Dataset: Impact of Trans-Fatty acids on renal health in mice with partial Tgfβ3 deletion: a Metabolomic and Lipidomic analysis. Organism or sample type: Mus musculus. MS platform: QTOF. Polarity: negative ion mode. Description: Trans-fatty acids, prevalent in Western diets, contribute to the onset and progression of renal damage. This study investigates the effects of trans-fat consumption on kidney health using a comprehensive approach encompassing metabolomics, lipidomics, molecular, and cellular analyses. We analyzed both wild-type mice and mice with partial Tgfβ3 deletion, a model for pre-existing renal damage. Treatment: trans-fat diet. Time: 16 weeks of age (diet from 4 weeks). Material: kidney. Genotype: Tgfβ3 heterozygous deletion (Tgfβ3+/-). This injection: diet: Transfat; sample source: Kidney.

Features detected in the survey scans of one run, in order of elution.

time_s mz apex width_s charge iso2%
1991 328.904 2.8e3 26 - -
1992 118.980 1.1e3 22 - -
1993 464.879 1.4e3 35 - -
1993 148.954 1.0e3 5 - -
1994 532.866 1.2e3 37 - -
1994 439.888 1.1e3 44 - -
1995 376.926 8.8e2 40 - -
1995 730.812 8.8e2 16 - -
1996 161.894 2.1e3 88 - -
1996 458.866 8.7e2 11 - -
1996 1026.943 8.5e2 35 - -
1997 104.929 3.2e3 42 - -
1998 203.973 9.7e2 24 - -
1999 1023.975 2.6e3 680 - -
2000 227.967 9.9e2 40 - -
2000 170.912 9.1e2 33 - -
2000 1164.715 8.9e2 29 - -
2000 136.894 8.9e2 29 - -
2002 231.931 1.4e3 15 - -
2003 187.942 1.3e3 17 - -
2003 676.795 8.5e2 26 - -
2004 642.960 2.9e3 77 - -
2004 692.958 2.4e3 95 - -
2004 206.942 1.8e3 73 - -
2004 796.794 1.1e3 31 - -
2004 476.831 9.6e2 29 - -
2005 100.953 2.4e3 20 - -
2005 207.968 1.9e3 38 - -
2005 200.940 1.4e3 33 - -
2005 129.936 1.2e3 18 - -
2005 217.952 1.2e3 42 - -
2005 526.851 1.1e3 23 - -
2005 272.866 1.1e3 24 - -
2006 456.861 2.2e3 8 - -
2006 524.848 2.1e3 9 - -
2006 336.860 1.9e3 7 - -
2006 140.900 1.8e3 100 - -
2006 142.896 1.7e3 92 - -
2006 335.862 1.7e3 7 - -
2006 176.909 1.5e3 85 - -
2006 472.834 1.5e3 8 - -
2006 188.933 1.5e3 9 - -
2006 144.959 1.5e3 18 - -
2006 592.836 1.4e3 16 - -
2006 492.900 1.1e3 9 - -
2006 540.822 1.0e3 22 - -
2006 660.822 1.0e3 31 - -
2006 340.856 1.0e3 34 - -
2006 1024.930 8.8e2 7 - -
2007 388.874 2.8e3 11 - -
2007 303.912 2.1e3 6 - -
2007 144.943 1.6e3 13 - -
2007 145.895 1.6e3 44 - -
2007 256.894 1.5e3 12 - -
2007 188.944 1.4e3 21 - -
2007 722.793 1.3e3 6 - -
2007 274.958 1.3e3 11 - -
2007 57.962 1.2e3 31 - -
2007 602.793 1.2e3 5 - -
2007 318.892 1.0e3 5 - -
2007 219.951 9.7e2 26 - -
2008 440.888 2.7e3 9 - -
2008 306.912 2.4e3 9 - -
2008 276.896 2.1e3 9 - -
2008 508.875 2.0e3 12 - -
2008 586.818 1.9e3 7 - -
2008 518.831 1.7e3 7 - -
2008 356.924 1.7e3 7 - -
2008 654.806 1.6e3 8 - -
2008 576.862 1.5e3 20 - -
2008 1072.928 1.3e3 60 - -
2008 706.819 1.3e3 5 - -
2008 588.821 1.2e3 7 - -
2008 670.777 1.2e3 8 - -
2008 390.873 1.2e3 19 - -
2008 458.861 1.1e3 10 - -
2008 590.820 9.1e2 7 - -
2009 450.845 3.0e3 7 - -
2009 136.863 2.5e3 11 - -
2009 570.844 2.5e3 6 - -
2009 176.954 2.5e3 11 - -
2009 272.959 2.4e3 9 - -
2009 86.977 2.3e3 10 - -
2009 502.858 2.3e3 7 - -
2009 148.955 2.2e3 10 - -
2009 70.999 2.1e3 14 - -
2009 308.907 2.0e3 7 - -
2009 638.832 2.0e3 7 - -
2009 262.936 1.8e3 7 - -
2009 874.943 1.6e3 63 - -
2009 207.919 1.6e3 10 - -
2009 564.828 1.5e3 5 - -
2009 1004.958 1.4e3 60 - -
2009 449.849 1.3e3 5 - -
2009 486.881 1.3e3 6 - -
2009 554.868 1.2e3 5 - -
2009 92.902 1.2e3 27 - -
2009 632.814 1.2e3 6 - -
2009 700.801 1.1e3 4 - -
2009 1122.925 1.0e3 18 - -
2009 386.853 9.9e2 5 - -
2009 140.996 9.8e2 7 - -
2009 534.807 9.0e2 4 - -
2010 278.912 3.0e3 8 - -
2010 117.000 3.0e3 67 - -
2010 294.886 2.9e3 8 - -
2010 94.917 2.6e3 17 - -
2010 309.860 1.4e3 5 - -
2010 856.951 1.4e3 82 - -
2010 61.989 1.4e3 12 - -
2010 468.829 1.3e3 6 - -
2010 405.863 1.2e3 5 - -
2010 648.789 1.1e3 6 - -
2010 86.953 1.0e3 32 - -
2010 852.953 1.0e3 37 - -
2011 90.905 3.1e3 10 - -
2011 199.899 2.8e3 15 - -
2011 166.924 2.6e3 7 - -
2011 122.932 2.4e3 16 - -
2011 178.951 2.3e3 10 - -
2011 437.814 2.3e3 7 - -
2011 147.960 2.2e3 8 - -
2011 824.947 2.2e3 61 - -
2011 275.904 2.0e3 10 - -
2011 182.897 1.9e3 29 - -
2011 421.841 1.9e3 5 - -
2011 138.907 1.9e3 11 - -
2011 211.918 1.8e3 16 - -
2011 624.956 1.7e3 15 - -
2011 954.961 1.6e3 63 - -
2011 130.875 1.6e3 13 - -
2011 482.812 1.4e3 4 - -
2011 337.876 1.4e3 4 - -
2011 296.882 1.3e3 5 - -
2011 489.828 1.3e3 6 - -
2011 312.857 1.2e3 8 - -
2011 232.891 1.2e3 8 - -
2011 231.929 1.2e3 8 - -
2011 1054.954 1.1e3 48 - -
2011 98.939 1.0e3 25 - -
2011 209.926 9.6e2 10 - -
2012 1038.926 2.8e3 11 - -
2012 900.949 2.5e3 29 - -
2012 724.951 2.4e3 16 - -
2012 172.868 2.3e3 18 - -
2012 142.944 2.2e3 68 - -
2012 1088.924 1.8e3 11 - -
2012 263.866 1.5e3 42 - -
2012 756.956 1.5e3 71 - -
2012 806.966 1.4e3 68 - -
2012 505.808 1.3e3 5 - -
2012 706.960 1.2e3 71 - -
2012 574.963 1.2e3 21 - -
2012 203.890 1.2e3 12 - -
2012 1019.956 1.2e3 27 - -
2012 99.946 1.1e3 20 - -
2012 236.864 1.1e3 7 - -
2012 1140.935 1.1e3 7 - -
2012 225.898 1.1e3 11 - -
2012 97.947 1.0e3 13 - -
2012 114.949 9.9e2 9 - -
2012 124.889 9.9e2 10 - -
2013 872.942 3.0e3 14 - -
2013 988.930 2.8e3 14 - -
2013 774.948 2.3e3 22 - -
2013 674.954 1.9e3 19 - -
2013 1090.938 1.7e3 14 - -
2013 201.893 1.6e3 15 - -
2013 167.874 1.3e3 7 - -
2013 270.865 1.1e3 8 - -
2013 1115.989 1.1e3 59 - -
2013 499.969 1.1e3 6 - -
2013 1165.985 9.1e2 37 - -
2014 822.945 3.1e3 13 - -
2014 528.972 3.1e3 7 - -
2014 690.964 3.1e3 6 - -
2014 422.972 3.1e3 6 - -
2014 622.959 2.9e3 8 - -
2014 922.939 2.9e3 13 - -
2014 640.967 2.9e3 7 - -
2014 804.973 2.9e3 11 - -
2014 522.965 2.8e3 8 - -
2014 372.974 2.7e3 6 - -
2014 258.982 2.7e3 8 - -
2014 578.967 2.7e3 7 - -
2014 472.968 2.6e3 7 - -
2014 654.982 2.6e3 7 - -
2014 628.965 2.3e3 7 - -
2014 208.985 2.2e3 13 - -
2014 972.935 2.0e3 18 - -
2014 728.959 1.8e3 12 - -
2014 678.962 1.7e3 9 - -
2014 778.956 1.6e3 13 - -
2014 1022.931 1.5e3 62 - -
2014 220.978 1.4e3 7 - -
2014 322.978 1.4e3 8 - -
2014 828.952 1.3e3 12 - -
2014 171.820 1.1e3 10 - -
2014 169.823 1.1e3 7 - -
2014 401.876 1.1e3 5 - -
